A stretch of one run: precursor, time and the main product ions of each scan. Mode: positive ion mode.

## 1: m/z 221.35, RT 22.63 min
strong (>30%): 221.35 202.05 196.65
medium (5-30%): 201.97 202.14 73.59 196.57 196.73 196.60 87.40 83.00 73.60 196.70
weak (<5%): 87.37 202.08 196.52 140.42 50.00 196.67 73.60 106.00 132.66 135.92 88.45 63.09 145.97

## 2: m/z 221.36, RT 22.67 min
strong (>30%): 221.36 202.05 196.65
medium (5-30%): 202.13 201.97 196.56 196.72 73.59 196.60 73.60 87.40 83.00 73.58 196.70
weak (<5%): 87.42 87.37 196.74 202.22 221.33 153.48 183.37 107.95 60.97 98.94 180.83 203.89 53.03 201.15

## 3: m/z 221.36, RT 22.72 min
strong (>30%): 221.37 202.05 196.65
medium (5-30%): 73.59 196.57 196.73 87.40 83.00
weak (<5%): 64.94 182.52 140.48 194.89 53.90 191.89 177.18

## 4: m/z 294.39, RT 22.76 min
strong (>30%): 221.38 202.05 294.39 196.65
medium (5-30%): 73.60 202.13 201.97 196.57 196.73 202.03 196.60 196.70 87.40 83.01
weak (<5%): 196.75 196.68 87.42 269.63 202.22 183.45 218.76 221.77 182.80 83.59 87.37 269.97 221.06 218.25

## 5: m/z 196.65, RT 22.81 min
strong (>30%): 196.65 55.35 73.60 196.57
medium (5-30%): 196.73 73.59 83.01 87.40 196.60 196.70 87.42 87.38 89.87 196.81 66.40 62.42 170.33 179.40 63.84 94.92 56.06 101.11 66.02

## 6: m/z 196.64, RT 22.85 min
strong (>30%): 196.64 73.59 55.35 196.72
medium (5-30%): 196.56 87.40 83.00 196.59 196.69 87.42 87.37 196.55 64.59 183.44 130.40 183.37 87.23 186.05 182.95 127.83

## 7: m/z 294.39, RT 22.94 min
strong (>30%): 221.40 202.05 294.39 196.65
medium (5-30%): 73.60 196.57 196.73 87.40 83.00
weak (<5%): 138.03 95.12 291.10 102.03 253.22 119.78 144.19 227.11 101.06

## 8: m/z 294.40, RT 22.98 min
strong (>30%): 221.40 202.05 294.41 196.64
medium (5-30%): 202.14 73.60 201.97 196.72 196.56 87.40 196.60 83.01
weak (<5%): 196.66 196.74 196.61 183.44 196.69 87.37 204.29 183.22 81.35 178.87 294.27 282.20 147.91 156.00 97.04 234.96

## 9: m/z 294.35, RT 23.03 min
strong (>30%): 221.40 202.05 294.35 196.65
medium (5-30%): 73.59 196.57 196.73 87.40 83.01
weak (<5%): 138.03 117.53 105.03 245.18 104.56 197.23 157.94 115.97

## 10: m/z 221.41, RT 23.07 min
strong (>30%): 221.40 202.05 196.65
medium (5-30%): 73.60 196.57 196.73 87.40 83.00
weak (<5%): 75.67 85.66 112.95 60.01 89.89 99.03

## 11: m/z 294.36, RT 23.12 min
strong (>30%): 221.41 202.05 294.38 196.64
medium (5-30%): 202.13 201.97 73.59 196.72 196.56 196.60 87.40 83.01
weak (<5%): 196.69 196.55 87.37 183.00 230.46 183.43 87.42 78.62 196.79 88.26 82.88 126.90 154.10

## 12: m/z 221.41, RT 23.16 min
strong (>30%): 221.41 202.05 196.65
medium (5-30%): 201.97 202.13 73.60 196.72 196.60 196.57 87.40 196.70
weak (<5%): 87.42 196.61 83.00 87.37 196.52 183.43 221.36 196.68 135.50 102.02 77.96 183.21 144.90 114.91 113.90 63.90 95.94

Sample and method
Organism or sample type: Streptomyces sp.
Study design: Mass spectrometry data of legonoxamine A, a hydroxamate siderophore from Streptomyces sp. MA37, deposited for GNPS.
Material: legonoxamine A (hydroxamate siderophore)
Method: HR-ESI-MS
Strain: MA37
Data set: Legonoxamine A siderophore
Tags: siderophore
